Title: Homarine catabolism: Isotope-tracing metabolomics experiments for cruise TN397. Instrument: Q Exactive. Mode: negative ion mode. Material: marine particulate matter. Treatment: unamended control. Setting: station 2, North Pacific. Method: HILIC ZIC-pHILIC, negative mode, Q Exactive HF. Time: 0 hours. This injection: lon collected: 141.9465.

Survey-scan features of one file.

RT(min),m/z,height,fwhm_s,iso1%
6.68,112.0505,1.9e5,4,-
6.68,126.0662,1.7e5,5,-
6.68,112.0396,1.7e5,5,-
6.68,94.0034,1.5e5,4,-
6.68,216.0888,1.4e5,5,-
6.68,166.0615,1.3e5,18,-
6.68,140.0455,1.3e5,14,-
6.68,178.0615,1.2e5,16,-
6.68,137.0459,1.1e5,12,-
6.68,201.0777,1.0e5,14,-
6.68,110.0712,1.0e5,22,-
6.68,93.0195,1.0e5,5,-
6.68,192.0886,9.9e4,5,-
6.68,119.0478,9.7e4,4,-
6.68,149.0823,9.0e4,4,-
6.68,205.0726,8.9e4,17,-
6.68,141.0659,7.4e4,12,-
6.68,108.0322,7.1e4,21,-
6.68,151.0505,7.0e4,13,-
6.68,112.0141,6.9e4,35,-
6.68,230.1046,6.9e4,20,-
6.68,218.1045,6.9e4,19,-
6.68,152.0821,6.8e4,13,-
6.68,176.0822,6.6e4,27,-
6.68,229.0842,6.5e4,13,-
6.68,180.0772,6.4e4,21,-
6.68,158.0351,6.3e4,8,-
6.68,165.0186,6.1e4,53,-
6.68,116.0342,6.0e4,37,-
6.68,101.0345,5.8e4,46,-
6.68,164.0651,5.1e4,17,-
6.68,135.0190,4.9e4,9,-
6.68,172.0702,4.9e4,18,-
6.68,226.9509,4.8e4,11,-
6.68,155.0453,4.8e4,25,-
6.68,137.0710,4.8e4,11,-
6.69,139.0156,2.0e5,32,-
6.69,78.9177,6.5e4,19,-
6.75,136.9474,7.0e4,77,-
6.79,169.0975,2.0e5,216,-
6.79,132.0193,5.2e4,17,-
6.80,164.0570,4.7e4,7,-
6.82,214.0812,6.6e4,14,-
6.82,129.0297,4.3e4,34,-
6.83,134.0587,4.3e4,22,-
6.85,141.9368,4.5e4,10,-
6.91,154.9465,6.8e4,61,-
6.94,138.0662,1.7e5,6,-
6.94,135.0190,4.6e4,8,-
6.95,63.9913,4.3e4,24,-
6.98,235.9533,7.5e4,24,-
7.00,80.9640,4.6e5,9,-
7.00,78.9177,4.6e4,20,-
7.01,130.0863,4.7e5,19,-
7.01,61.0007,3.1e5,30,-
7.01,61.0043,4.4e4,18,-
7.05,147.0302,6.8e4,25,-
7.05,201.0888,5.0e4,28,-
7.05,103.0290,4.3e4,5,-
7.06,100.9845,8.9e4,79,-
7.06,61.0271,6.9e4,31,-
7.06,134.0462,4.6e4,6,-
7.08,135.0302,2.2e5,23,-
7.08,157.0112,5.0e4,11,-
7.08,221.0393,4.6e4,6,-
7.12,61.9981,6.4e4,8,-
7.14,114.9352,9.5e4,45,-
7.14,116.9334,6.6e4,57,-
7.15,471.9432,5.4e4,10,-
7.17,90.0086,2.7e5,22,-
7.17,116.0243,1.7e5,27,-
7.17,166.0616,6.9e4,5,-
7.17,191.0569,6.7e4,17,-
7.17,200.0573,4.7e4,36,-
7.17,155.0354,4.3e4,16,-
7.20,298.9567,1.5e5,38,-
7.20,148.0429,8.1e4,23,-
7.20,96.0192,4.7e4,19,-
7.23,119.0345,5.9e4,21,-
7.23,376.9341,4.3e4,12,-
7.24,76.9868,4.7e5,4,-
7.24,122.0349,3.4e5,31,-
7.24,138.0663,2.3e5,47,-
7.24,88.9869,7.3e4,17,-
7.24,73.0157,6.8e4,18,-
7.24,93.0276,6.3e4,11,-
7.24,188.0571,5.8e4,21,-
7.24,155.0454,5.2e4,15,-
7.24,111.0077,4.3e4,6,-
7.27,61.0175,3.0e5,10,-
7.29,61.0166,5.0e5,19,-
7.31,256.0859,1.4e5,33,-
7.31,226.0834,5.9e4,14,-
7.32,61.0273,5.5e4,16,-
7.32,154.0613,4.8e4,8,-
7.32,169.0513,4.4e4,7,-
7.35,61.0363,6.3e4,49,-
7.35,238.1276,4.6e4,11,-
7.37,129.0183,9.3e4,19,-
7.37,228.0695,4.4e4,16,-
7.38,210.0591,1.6e5,98,-
7.41,228.0888,5.1e4,29,-
7.43,205.0725,4.8e4,10,-
7.44,161.0449,1.9e5,31,-
7.44,264.9682,5.1e4,7,-
7.50,82.0399,5.3e5,4,-
7.50,258.0808,7.1e4,27,-
7.50,283.1300,4.3e4,15,-
7.52,90.0086,2.4e5,5,-
7.52,140.9851,2.1e5,43,-
7.52,302.0006,8.9e4,12,-
7.52,117.0195,6.9e4,26,-
7.53,339.1232,1.8e5,9,-
7.53,257.0780,1.4e5,5,-
7.53,276.0160,7.8e4,8,-
7.53,196.0721,5.1e4,7,-
7.55,129.0183,2.0e5,10,-
7.55,150.0163,1.9e5,10,-
7.55,115.0390,1.5e5,25,-
7.55,279.0599,1.1e5,5,-
7.55,119.0337,1.0e5,6,-
7.55,91.0025,9.2e4,15,-
7.55,103.0390,7.5e4,8,-
7.55,213.0891,7.2e4,8,-
7.55,168.0145,7.1e4,6,-
7.55,272.9723,6.1e4,8,-
7.55,155.0452,5.5e4,6,-
7.55,115.0138,5.3e4,42,-
7.55,143.0351,4.4e4,8,-
7.56,79.9561,3.0e5,22,-
7.56,109.0048,2.7e5,4,-
7.56,129.0315,1.5e5,7,-
7.56,104.0243,1.0e5,10,-
7.56,101.0233,8.8e4,38,-
7.56,336.0795,8.5e4,27,-
7.56,116.0342,5.2e4,26,-
7.56,326.0588,4.9e4,7,-
7.56,81.9519,4.5e4,5,-
7.56,127.6600,4.3e4,5,-
7.58,106.9797,2.9e5,7,-
7.58,61.0011,2.9e5,8,-
7.58,125.9897,1.8e5,7,-
7.58,122.9746,8.3e4,15,-
7.58,121.0590,5.0e4,16,-
7.59,76.9868,3.3e5,4,-
7.59,129.0182,2.3e5,4,-
7.59,76.0028,1.1e5,5,-
7.59,155.0011,8.6e4,5,-
7.61,203.0821,1.6e5,8,-
7.61,146.0452,9.6e4,8,-
7.61,137.0234,9.4e4,6,-
7.61,61.0360,8.0e4,11,-
7.61,85.0031,4.8e4,11,-
7.63,191.0191,1.9e5,6,-
7.63,170.9961,1.0e5,21,-
7.64,129.0911,6.1e4,14,-
7.66,138.0220,1.6e5,22,-
7.66,155.0818,1.3e5,13,-
7.66,101.0345,5.5e4,7,-
7.67,172.9572,2.6e5,6,-
7.67,302.0006,8.5e4,4,-
7.69,80.0106,4.5e4,7,-
7.70,91.0389,5.4e4,12,-
7.73,100.0029,6.8e4,25,-
7.75,332.8594,5.7e4,7,-
7.76,90.9702,1.2e5,11,-
7.76,256.2363,9.4e4,16,-
7.76,100.0393,9.2e4,12,-
7.78,80.9546,1.7e5,5,-
7.78,215.0095,8.5e4,15,-
7.81,81.0446,4.6e5,66,-
7.81,144.0558,1.6e5,19,-
7.81,290.0071,1.4e5,15,-
7.81,301.6835,1.2e5,11,-
7.82,111.0553,3.1e5,21,-
7.82,189.0774,1.8e5,4,-
7.82,215.0738,1.2e5,59,-
7.84,61.1154,3.4e5,14,-
7.84,160.8422,2.8e5,12,-
7.84,80.9290,2.1e5,14,-
7.84,78.9305,2.0e5,13,-
7.84,180.8263,1.8e5,12,-
7.84,152.0014,1.6e5,17,-
7.84,205.1594,1.1e5,54,-
7.84,303.6812,1.1e5,27,-
7.84,107.0369,1.1e5,21,-
7.86,93.0334,2.7e5,77,-
7.86,167.0569,2.0e5,67,-
7.86,143.1068,1.4e5,30,-
7.87,96.9763,5.2e5,43,-
7.87,182.8243,3.1e5,12,-
7.87,90.0086,2.7e5,12,-
7.87,303.8865,2.5e5,7,-
7.87,301.8887,2.1e5,12,-
7.87,178.8435,1.9e5,16,-
7.87,177.8688,1.7e5,6,-
7.87,96.9837,1.7e5,60,-
7.87,162.8401,1.5e5,12,-
7.89,184.8222,1.8e5,11,-
7.89,61.0360,1.5e5,15,-
7.89,157.1225,1.5e5,22,-
7.89,214.0807,1.2e5,39,-
7.89,226.9400,9.2e4,16,-
7.90,277.9221,4.0e5,9,-
7.90,78.8807,3.7e5,11,-
7.90,279.9200,2.1e5,8,-
7.90,180.8414,2.0e5,17,-
7.90,61.0271,1.5e5,15,-
7.90,292.0048,1.5e5,11,-
7.90,61.0367,1.3e5,12,-
7.91,195.9974,4.3e5,10,-
7.91,94.9126,1.5e5,12,-
7.91,168.0494,1.4e5,56,-
7.91,162.0771,1.2e5,19,-
7.91,141.0005,1.2e5,9,-
7.93,197.9953,4.6e5,9,-
7.93,102.0549,2.9e5,37,-
7.93,74.0235,2.0e5,87,-
7.95,86.0235,3.2e5,79,-
7.95,91.0209,2.6e5,55,-
7.95,80.9546,2.3e5,7,-
7.95,80.9295,2.0e5,5,-
7.95,173.0925,1.2e5,13,-
7.95,71.0126,1.1e5,7,-
7.96,176.9039,1.1e5,15,-
7.96,100.9845,1.0e5,31,-
7.96,109.9409,9.5e4,25,-
7.96,129.0911,8.8e4,35,-
7.98,76.0028,8.3e4,44,-
7.99,92.0494,1.4e5,29,-
7.99,61.0269,1.2e5,7,-
7.99,100.0029,6.1e4,23,-
8.01,135.0554,1.3e5,14,-
8.01,138.0299,9.7e4,56,-
8.01,117.0190,9.2e4,7,-
8.01,256.2362,8.4e4,37,-
8.02,79.9561,1.0e5,7,-
8.02,80.0106,7.5e4,10,-
8.02,117.0740,6.6e4,9,-
8.04,305.6793,4.8e4,13,-
8.05,152.9949,3.5e5,12,-
8.05,301.6833,6.4e4,10,-
8.05,154.0865,6.4e4,45,-
8.07,100.0393,1.0e5,58,-
8.07,211.9120,7.9e4,7,-
8.07,94.9307,6.8e4,12,-
8.08,95.0276,7.2e4,11,-
8.08,82.9598,5.6e4,44,-
8.10,137.0346,9.5e4,21,-
8.10,266.0896,7.5e4,16,-
8.11,61.0266,8.9e4,21,-
8.11,68.0242,5.0e4,9,-
8.13,214.0788,8.0e4,12,-
8.14,95.0603,6.1e4,28,-
8.17,115.0754,2.4e5,64,-
8.19,284.2678,5.9e4,23,-
8.21,105.0447,4.7e5,75,-
8.21,61.0010,4.5e5,13,-
8.21,119.0605,1.2e5,4,-
8.21,61.0271,1.0e5,35,-
8.21,116.9274,7.7e4,21,-
8.21,158.0714,5.7e4,5,-
8.21,255.8818,4.9e4,25,-
8.21,210.0781,4.8e4,15,-
8.21,191.0568,4.7e4,23,-
8.21,204.0885,4.5e4,7,-
8.22,252.8841,3.9e5,31,-
8.22,172.9572,2.6e5,19,-
8.22,253.8836,4.6e4,6,-
8.24,254.8820,4.2e5,27,-
8.24,87.0188,7.9e4,56,-
8.24,61.2216,4.9e4,9,-
8.24,337.9062,4.4e4,9,-
8.25,330.8618,9.6e4,8,-
8.25,98.0348,8.6e4,37,-
8.27,90.9702,1.3e5,36,-
8.27,154.9466,9.9e4,12,-
8.27,112.0505,8.9e4,10,-
8.27,332.8597,7.8e4,17,-
8.29,135.0666,1.8e5,9,-
8.29,173.0825,1.5e5,12,-
8.29,96.0080,1.1e5,27,-
8.29,94.0287,9.8e4,20,-
8.29,94.0399,9.1e4,10,-
8.29,123.0189,8.5e4,25,-
8.29,77.9684,8.1e4,21,-
8.29,193.0725,7.8e4,5,-
8.29,164.0821,7.3e4,16,-
8.29,123.0666,7.3e4,28,-
8.29,84.0272,7.1e4,20,-
8.29,201.0777,6.9e4,8,-
8.29,122.0713,6.2e4,10,-
8.29,112.0393,5.8e4,39,-
8.29,85.0396,5.8e4,31,-
8.29,115.0502,5.6e4,16,-
8.29,110.0236,5.4e4,25,-
8.29,94.0035,5.3e4,20,-
8.29,228.0886,5.1e4,8,-
8.29,147.0296,4.5e4,19,-
8.30,136.0507,4.6e5,21,-
8.30,66.0085,3.6e5,7,-
8.30,122.0349,3.5e5,13,-
8.30,95.0239,3.4e5,45,-
8.30,97.0396,2.7e5,67,-
8.30,99.0189,2.1e5,53,-
8.30,138.0663,1.9e5,13,-
8.30,189.0776,1.9e5,5,-
8.30,146.0714,1.5e5,11,-
8.30,74.9926,1.3e5,51,-
8.30,160.0508,1.1e5,16,-
8.30,179.0568,1.1e5,8,-
8.30,225.0890,9.2e4,11,-
8.30,184.0621,8.5e4,19,-
8.30,185.0826,8.4e4,11,-
8.30,140.0456,8.2e4,6,-
8.30,164.0458,8.1e4,5,-
8.30,139.0504,7.9e4,20,-
8.30,135.9700,7.4e4,43,-
8.30,174.0666,6.4e4,11,-
8.30,176.0822,6.1e4,8,-
8.30,191.0932,6.0e4,14,-
8.30,203.0933,5.5e4,14,-
8.30,178.0616,5.2e4,12,-
8.30,199.0732,5.2e4,10,-
8.30,199.1699,4.8e4,9,-
8.30,126.0663,4.7e4,7,-
8.30,142.0401,4.6e4,18,-
8.30,80.0106,4.4e4,6,-
8.30,242.1040,4.3e4,10,-
8.32,123.0553,3.6e5,15,-
8.32,165.0774,7.9e4,11,-
8.32,154.0613,6.9e4,13,-
8.32,146.0543,6.4e4,7,-
8.32,156.0558,6.2e4,16,-
8.32,151.0505,5.5e4,18,-
8.32,114.0550,4.6e4,11,-
8.32,80.0242,4.5e4,9,-
8.32,96.0192,4.4e4,9,-
8.33,61.0361,1.1e5,11,-
8.33,188.0572,5.1e4,9,-
8.33,115.0057,4.3e4,15,-
8.35,143.0353,4.8e4,6,-
8.37,96.9763,4.6e5,56,-
8.37,105.0182,6.5e4,20,-
8.40,134.9596,4.4e4,9,-
8.40,290.0069,4.3e4,8,-
8.41,101.0345,6.3e4,28,-
8.43,211.9120,5.2e4,6,-
8.43,94.9307,5.1e4,7,-
8.44,85.0283,1.6e5,27,-
8.44,248.7662,4.7e4,10,-
8.47,253.8835,4.4e4,12,-
8.49,61.0012,2.8e5,4,-
8.49,157.0113,5.3e4,19,-
8.49,215.0093,4.9e4,6,-
8.50,107.0369,7.0e4,8,-
8.50,284.2677,4.5e4,8,-
8.53,174.9061,6.6e4,35,-
8.53,114.9352,5.6e4,52,-
8.53,293.1763,4.3e4,13,-
8.55,136.0394,1.2e5,11,-
8.55,74.9607,5.3e4,33,-
8.56,76.9868,2.7e5,15,-
8.56,125.0346,1.5e5,38,-
8.56,167.8359,5.8e4,41,-
8.56,79.0289,4.8e4,15,-
8.56,228.0887,4.7e4,8,-
8.56,132.0193,4.6e4,42,-
8.58,167.0124,2.0e5,37,-
8.58,112.0141,5.4e4,10,-
8.60,91.0209,1.6e5,40,-
8.60,214.0776,5.7e4,15,-
8.61,169.8332,7.3e4,17,-
8.61,328.1688,4.3e4,8,-
8.64,96.9205,6.3e4,16,-
8.64,191.0568,5.6e4,29,-
8.66,135.8937,4.5e4,54,-
8.67,130.9563,3.2e5,77,-
8.67,134.8936,2.7e5,87,-
8.67,61.0015,1.9e5,6,-
8.67,101.0596,1.4e5,41,-
8.67,136.8907,9.6e4,60,-
8.67,182.9294,8.1e4,10,-
8.67,132.8668,6.8e4,58,-
8.69,284.2677,6.2e4,33,-
8.69,136.8765,4.5e4,19,-
8.70,152.0457,8.9e4,25,-
8.70,107.0369,7.5e4,9,-
8.70,214.0803,6.1e4,24,-
8.70,88.9869,5.9e4,28,-
8.70,216.0289,5.4e4,14,-
8.72,244.0826,3.6e5,31,12
8.74,170.9961,7.2e4,61,-
8.75,131.0353,4.9e5,10,-
8.75,122.0349,3.9e5,36,-
8.75,95.0239,2.9e5,33,-
8.75,147.0667,2.8e5,13,-
8.75,135.0666,2.1e5,7,-
8.75,84.0191,2.0e5,6,-
8.75,173.0825,1.7e5,5,-
